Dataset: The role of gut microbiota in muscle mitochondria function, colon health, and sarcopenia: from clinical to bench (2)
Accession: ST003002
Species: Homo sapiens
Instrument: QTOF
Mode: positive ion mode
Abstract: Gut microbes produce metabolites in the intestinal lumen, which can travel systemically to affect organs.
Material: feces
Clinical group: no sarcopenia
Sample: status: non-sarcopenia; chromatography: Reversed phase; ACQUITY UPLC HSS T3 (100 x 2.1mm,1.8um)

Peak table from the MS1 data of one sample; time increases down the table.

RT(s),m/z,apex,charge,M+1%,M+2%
415,428.327,4.2e2,-,-,-
415,821.594,3.6e2,-,-,-
416,223.170,4.0e2,-,-,-
416,241.179,3.3e2,-,-,-
417,593.329,7.3e2,-,-,-
417,311.221,6.6e2,-,-,-
417,228.196,6.9e2,-,-,-
417,307.188,4.3e2,-,-,-
417,323.183,4.3e2,-,-,-
417,353.229,3.6e2,-,-,-
417,365.192,3.2e2,-,-,-
418,369.224,4.8e2,-,-,-
418,305.172,3.6e2,-,-,-
418,250.178,3.8e2,-,-,-
419,240.987,3.2e2,-,-,-
420,158.997,4.4e2,-,-,-
420,107.070,4.1e2,-,-,-
420,277.178,3.1e2,-,-,-
421,265.179,4.4e2,-,-,-
421,349.198,4.1e2,-,-,-
421,263.162,4.0e2,-,-,-
421,229.140,3.4e2,-,-,-
422,275.200,2.9e2,-,-,-
423,631.280,4.1e2,-,-,-
423,468.248,5.9e2,-,-,-
424,375.336,7.4e2,-,-,-
424,95.086,3.3e2,-,-,-
424,426.321,5.4e2,-,-,-
424,303.170,4.5e2,-,-,-
425,357.279,8.7e2,-,-,-
425,253.216,7.1e2,-,-,-
426,364.268,4.9e2,-,-,-
427,81.070,3.3e2,-,-,-
427,365.193,2.7e2,-,-,-
427,237.185,4.4e2,-,-,-
427,286.239,3.5e2,-,-,-
427,250.177,3.0e2,-,-,-
427,240.987,2.8e2,-,-,-
427,263.162,2.6e2,-,-,-
428,255.195,3.9e2,-,-,-
431,285.076,4.6e2,-,-,-
432,94.041,4.1e2,-,-,-
432,195.138,3.3e2,-,-,-
435,391.284,3.2e2,-,-,-
436,250.178,2.9e2,-,-,-
437,237.185,3.2e2,-,-,-
438,277.177,4.0e2,-,-,-
438,369.347,3.6e2,-,-,-
438,80.948,3.5e2,-,-,-
438,186.119,3.0e2,-,-,-
440,142.976,8.0e2,-,-,-
441,460.270,4.3e2,-,-,-
441,89.060,3.6e2,-,-,-
441,281.138,3.5e2,-,-,-
443,337.235,6.0e2,-,-,-
443,279.232,3.0e2,-,-,-
443,263.162,2.3e2,-,-,-
444,107.070,3.3e2,-,-,-
444,229.141,3.2e2,-,-,-
444,228.129,8.1e2,-,-,-
444,130.159,4.1e2,-,-,-
444,250.178,2.7e2,-,-,-
445,327.008,4.2e2,-,-,-
445,329.005,3.7e2,-,-,-
446,237.185,2.8e2,-,-,-
447,319.224,3.7e2,-,-,-
447,307.188,3.6e2,-,-,-
447,305.173,2.7e2,-,-,-
448,286.238,4.3e2,-,-,-
448,591.316,4.8e2,-,-,-
449,364.269,4.9e2,-,-,-
449,81.070,2.9e2,-,-,-
449,357.279,9.2e2,-,-,-
449,281.247,7.9e2,-,-,-
449,95.086,3.5e2,-,-,-
449,275.200,2.8e2,-,-,-
450,107.070,2.8e2,-,-,-
450,583.251,4.9e2,-,-,-
450,297.242,4.5e2,-,-,-
450,803.539,4.2e2,-,-,-
451,391.283,4.6e2,-,-,-
451,314.268,3.3e2,-,-,-
451,251.201,8.0e2,-,-,-
451,353.229,3.4e2,-,-,-
452,282.279,5.3e2,-,-,-
453,82.999,3.1e2,-,-,-
454,434.312,5.2e2,-,-,-
454,768.536,7.5e2,1,61,-
454,407.301,7.4e2,-,-,-
454,474.226,6.4e2,-,-,-
455,416.214,3.1e2,-,-,-
457,346.259,3.5e2,-,-,-
458,309.204,8.1e2,-,-,-
458,349.198,2.9e2,-,-,-
459,229.141,3.0e2,-,-,-
460,295.227,6.6e2,-,-,-
460,311.221,3.9e2,-,-,-
461,328.248,5.2e2,-,-,-
462,89.060,3.7e2,-,-,-
462,261.101,2.5e2,-,-,-
463,295.117,5.9e2,-,-,-
463,846.439,5.7e2,-,-,-
463,397.200,5.7e2,-,-,-
463,447.256,3.3e2,-,-,-
464,107.086,9.1e2,-,-,-
464,867.368,4.9e2,-,-,-
464,515.274,2.9e2,-,-,-
465,77.039,3.1e2,-,-,-
466,107.071,3.8e2,-,-,-
466,89.060,3.1e2,-,-,-
467,163.133,7.8e2,-,-,-
467,286.237,3.0e2,-,-,-
469,303.309,3.5e2,-,-,-
472,229.141,3.7e2,-,-,-
472,304.300,4.3e2,-,-,-
472,360.250,3.4e2,-,-,-
473,349.198,3.3e2,-,-,-
474,124.024,8.5e2,-,-,-
474,251.201,5.9e2,-,-,-
474,240.987,3.7e2,-,-,-
476,332.279,2.4e2,-,-,-
477,453.167,7.9e2,-,-,-
477,335.219,9.2e2,-,-,-
477,119.086,7.3e2,-,-,-
478,82.998,2.9e2,-,-,-
478,338.967,7.0e2,-,-,-
480,440.276,3.7e2,-,-,-
480,89.060,3.9e2,-,-,-
480,570.915,2.3e2,-,-,-
482,262.982,8.4e2,-,-,-
482,307.188,2.8e2,-,-,-
483,80.948,4.5e2,-,-,-
484,398.326,5.7e2,-,-,-
485,453.166,5.5e2,-,-,-
485,332.279,4.0e2,-,-,-
485,119.085,6.9e2,-,-,-
487,431.254,7.1e2,-,-,-
487,339.268,6.6e2,-,-,-
488,81.070,3.6e2,-,-,-
489,440.277,7.4e2,-,-,-
490,346.258,4.5e2,-,-,-
490,94.041,4.3e2,-,-,-
490,240.987,3.9e2,-,-,-
491,186.119,2.7e2,-,-,-
492,80.948,4.1e2,-,-,-
492,158.963,2.9e2,-,-,-
493,207.159,2.9e2,-,-,-
493,320.228,3.3e2,-,-,-
494,229.140,3.2e2,-,-,-
496,470.326,8.2e2,-,-,-
497,89.060,3.3e2,-,-,-
499,413.266,5.4e2,-,-,-
500,81.070,3.4e2,-,-,-
502,282.251,2.2e2,-,-,-
502,520.339,4.0e2,-,-,-
503,332.279,4.8e2,-,-,-
503,295.226,6.6e2,-,-,-
503,346.258,4.5e2,-,-,-
504,311.221,4.8e2,-,-,-
504,89.060,2.5e2,-,-,-
505,351.214,5.6e2,-,-,-
505,149.060,3.4e2,-,-,-
506,289.141,4.1e2,-,-,-
506,437.192,3.8e2,-,-,-
507,570.915,3.0e2,-,-,-
508,89.060,3.7e2,-,-,-
509,158.997,3.6e2,-,-,-
509,186.118,2.8e2,-,-,-
510,392.254,8.9e2,-,-,-
510,157.974,7.4e2,-,-,-
510,400.378,3.8e2,-,-,-
510,207.159,2.8e2,-,-,-
511,262.982,6.9e2,-,-,-
511,415.211,7.1e2,-,-,-
513,229.140,3.5e2,-,-,-
513,158.964,2.8e2,-,-,-
514,496.339,3.9e2,-,-,-
515,240.987,2.9e2,-,-,-
515,338.967,5.0e2,-,-,-
516,69.995,2.8e2,-,-,-
518,457.366,3.5e2,-,-,-
519,207.159,2.8e2,-,-,-
521,338.239,3.1e2,-,-,-
521,570.915,3.0e2,-,-,-
522,476.274,6.6e2,-,-,-
522,240.987,2.9e2,-,-,-
523,298.246,3.4e2,-,-,-
523,331.340,2.9e2,-,-,-
524,526.429,2.3e2,-,-,-
524,401.345,3.6e2,-,-,-
525,82.998,2.9e2,-,-,-
526,597.282,3.1e2,-,-,-
526,104.107,9.1e2,-,-,-
526,443.351,4.0e2,-,-,-
527,425.343,3.4e2,-,-,-
529,501.355,3.8e2,-,-,-
530,158.964,3.8e2,-,-,-
533,328.248,2.6e2,-,-,-
534,338.968,3.0e2,-,-,-
535,529.889,5.7e2,-,-,-
536,193.973,2.3e2,-,-,-
538,426.357,5.7e2,-,-,-
539,291.194,2.8e2,-,-,-
540,597.295,7.8e2,-,-,-
540,367.284,7.2e2,-,-,-
542,389.266,6.2e2,-,-,-
542,438.298,4.2e2,-,-,-
544,457.277,7.0e2,-,-,-
544,452.321,6.8e2,-,-,-
544,293.210,4.1e2,-,-,-
545,89.060,3.5e2,-,-,-
546,69.994,3.0e2,-,-,-
548,280.234,2.6e2,-,-,-
549,101.071,2.8e2,-,-,-
551,425.341,3.4e2,-,-,-
552,207.159,3.6e2,-,-,-
553,402.393,5.2e2,-,-,-
554,351.250,3.7e2,-,-,-
554,502.359,2.7e2,-,-,-
554,186.119,2.7e2,-,-,-
555,443.351,4.9e2,-,-,-
555,343.222,3.7e2,-,-,-
556,501.355,8.7e2,-,-,-
557,293.210,3.3e2,-,-,-
557,89.060,3.3e2,-,-,-
560,207.159,3.8e2,-,-,-
561,532.336,8.6e2,-,-,-
561,453.319,3.6e2,-,-,-
563,526.430,2.4e2,-,-,-
563,101.071,3.0e2,-,-,-
563,482.404,3.0e2,-,-,-
564,395.276,4.4e2,-,-,-
565,80.948,5.0e2,-,-,-
565,623.309,5.0e2,1,47,-
565,320.228,3.5e2,-,-,-
567,375.250,3.7e2,-,-,-
567,293.211,2.8e2,-,-,-
568,223.169,9.1e2,-,-,-
572,94.041,3.9e2,-,-,-
572,623.311,5.8e2,-,-,-
572,186.119,2.6e2,-,-,-
573,570.915,3.0e2,-,-,-
573,101.071,3.1e2,-,-,-
574,279.159,6.3e2,-,-,-
575,107.967,9.3e2,-,-,-
575,149.023,8.6e2,-,-,-
577,207.159,3.4e2,-,-,-
578,305.245,2.5e2,-,-,-
578,526.431,2.9e2,-,-,-
579,229.141,4.5e2,-,-,-
579,457.278,2.5e2,-,-,-
581,223.169,2.6e2,-,-,-
583,570.456,2.7e2,-,-,-
584,428.373,4.6e2,-,-,-
585,101.071,3.2e2,-,-,-
590,207.159,3.6e2,-,-,-
590,295.227,3.2e2,-,-,-
590,89.060,2.9e2,-,-,-
591,570.456,3.0e2,-,-,-
591,124.024,3.2e2,-,-,-
592,645.292,5.5e2,-,-,-
593,207.159,3.3e2,-,-,-
593,314.269,2.9e2,-,-,-
595,333.203,3.3e2,-,-,-
595,482.404,3.2e2,-,-,-
595,346.271,6.3e2,-,-,-
596,337.234,2.3e2,-,-,-
597,732.544,3.3e2,-,-,-
599,546.352,6.4e2,-,-,-
599,427.245,6.3e2,-,-,-
599,158.964,4.6e2,-,-,-
600,688.519,6.1e2,-,-,-
601,207.159,3.2e2,-,-,-
601,644.493,8.7e2,-,-,-
604,605.422,4.0e2,-,-,-
604,561.396,4.5e2,-,-,-
605,321.240,7.5e2,-,-,-
605,281.247,3.9e2,-,-,-
606,485.323,7.0e2,-,-,-
607,517.370,5.9e2,-,-,-
607,406.235,5.7e2,-,-,-
607,466.233,5.5e2,-,-,-
607,623.311,5.0e2,-,-,-
608,570.916,2.4e2,-,-,-
610,445.331,7.9e2,1,37,-
610,363.310,2.8e2,-,-,-
611,380.336,8.7e2,-,-,-
611,589.301,4.4e2,-,-,-
611,89.060,3.8e2,-,-,-
611,481.364,6.1e2,-,-,-
611,408.376,5.3e2,-,-,-
611,151.096,3.8e2,-,-,-
612,195.122,3.0e2,-,-,-
612,341.266,4.2e2,-,-,-
613,385.292,8.0e2,-,-,-
613,501.354,6.2e2,-,-,-
613,295.226,2.3e2,-,-,-
614,614.481,2.7e2,-,-,-
614,592.315,2.6e2,-,-,-
615,579.274,3.5e2,-,-,-
616,574.318,9.2e2,1,43,-
616,645.292,8.4e2,-,-,-
617,305.245,5.0e2,-,-,-
620,101.071,2.6e2,-,-,-
620,469.328,7.1e2,-,-,-
620,336.324,3.3e2,-,-,-
620,431.352,3.3e2,-,-,-
621,429.327,7.0e2,-,-,-
621,441.297,4.8e2,-,-,-
623,441.260,2.9e2,-,-,-
624,588.292,4.1e2,-,-,-
626,538.386,4.8e2,-,-,-
626,89.060,2.9e2,-,-,-
627,385.292,2.4e2,-,-,-
628,94.041,4.4e2,-,-,-
628,223.206,3.9e2,-,-,-
628,550.256,3.3e2,-,-,-
630,333.203,2.7e2,-,-,-
632,746.562,4.5e2,-,-,-
633,659.512,6.0e2,-,-,-
633,381.300,2.6e2,-,-,-
633,570.915,2.5e2,-,-,-
634,702.534,9.3e2,-,-,-
634,427.303,4.4e2,-,-,-
634,279.232,3.6e2,-,-,-
635,663.460,4.5e2,-,-,-
636,207.159,3.4e2,-,-,-
637,352.321,4.7e2,-,-,-
639,441.372,6.9e2,-,-,-
639,619.438,6.0e2,-,-,-
640,488.363,6.2e2,-,-,-
641,283.175,3.8e2,-,-,-
642,444.337,8.9e2,-,-,-
642,151.096,5.8e2,-,-,-
642,239.149,5.1e2,-,-,-
643,400.311,4.2e2,-,-,-
644,620.300,2.9e2,-,-,-
645,89.060,4.3e2,-,-,-
645,355.282,6.9e2,-,-,-
645,429.372,4.6e2,-,-,-
646,660.292,6.7e2,-,-,-
646,350.326,7.5e2,-,-,-
646,195.123,6.2e2,-,-,-
647,377.325,6.5e2,-,-,-
651,89.060,3.8e2,-,-,-
652,412.284,3.2e2,-,-,-
653,600.467,3.8e2,-,-,-
653,228.129,2.9e2,-,-,-
654,663.454,3.0e2,-,-,-
654,529.888,3.0e2,-,-,-
656,548.300,8.6e2,-,-,-
656,158.964,3.7e2,-,-,-
659,654.332,9.0e2,-,-,-
659,457.348,3.7e2,-,-,-
659,637.304,4.9e2,-,-,-
659,659.286,3.5e2,-,-,-
660,279.232,3.4e2,-,-,-
661,429.332,3.9e2,-,-,-
662,600.416,9.0e2,-,-,-
662,716.550,3.5e2,-,-,-
662,663.454,3.0e2,-,-,-
664,459.346,3.2e2,-,-,-
666,107.967,5.1e2,-,-,-
668,672.524,7.0e2,1,37,-
668,585.476,5.2e2,-,-,-
668,349.273,4.3e2,-,-,-
668,399.307,3.2e2,-,-,-
669,205.143,4.2e2,-,-,-
670,563.263,3.3e2,-,-,-
670,283.175,3.0e2,-,-,-
671,424.362,2.6e2,-,-,-
672,151.096,4.0e2,-,-,-
672,239.149,3.4e2,-,-,-
673,589.428,3.6e2,-,-,-
674,364.342,3.6e2,-,-,-
674,417.299,3.5e2,-,-,-
675,195.123,5.3e2,-,-,-
675,545.401,5.2e2,-,-,-
675,584.260,3.0e2,-,-,-
676,501.376,8.6e2,1,33,-
677,409.371,3.5e2,-,-,-
677,391.342,2.8e2,-,-,-
677,529.889,2.4e2,-,-,-
679,413.324,8.9e2,-,-,-
679,369.298,4.0e2,-,-,-
681,447.346,4.0e2,-,-,-
683,600.466,3.3e2,-,-,-
686,415.320,6.0e2,-,-,-
687,328.321,6.4e2,-,-,-
687,94.041,3.3e2,-,-,-
688,163.132,2.6e2,-,-,-
691,394.352,3.1e2,-,-,-
693,445.367,8.4e2,-,-,-
693,538.386,3.0e2,-,-,-
694,663.453,4.3e2,-,-,-
696,455.313,8.1e2,1,42,-
700,399.308,2.9e2,-,-,-
705,469.329,7.0e2,-,-,-
705,429.335,8.4e2,-,-,-
707,487.359,2.9e2,-,-,-
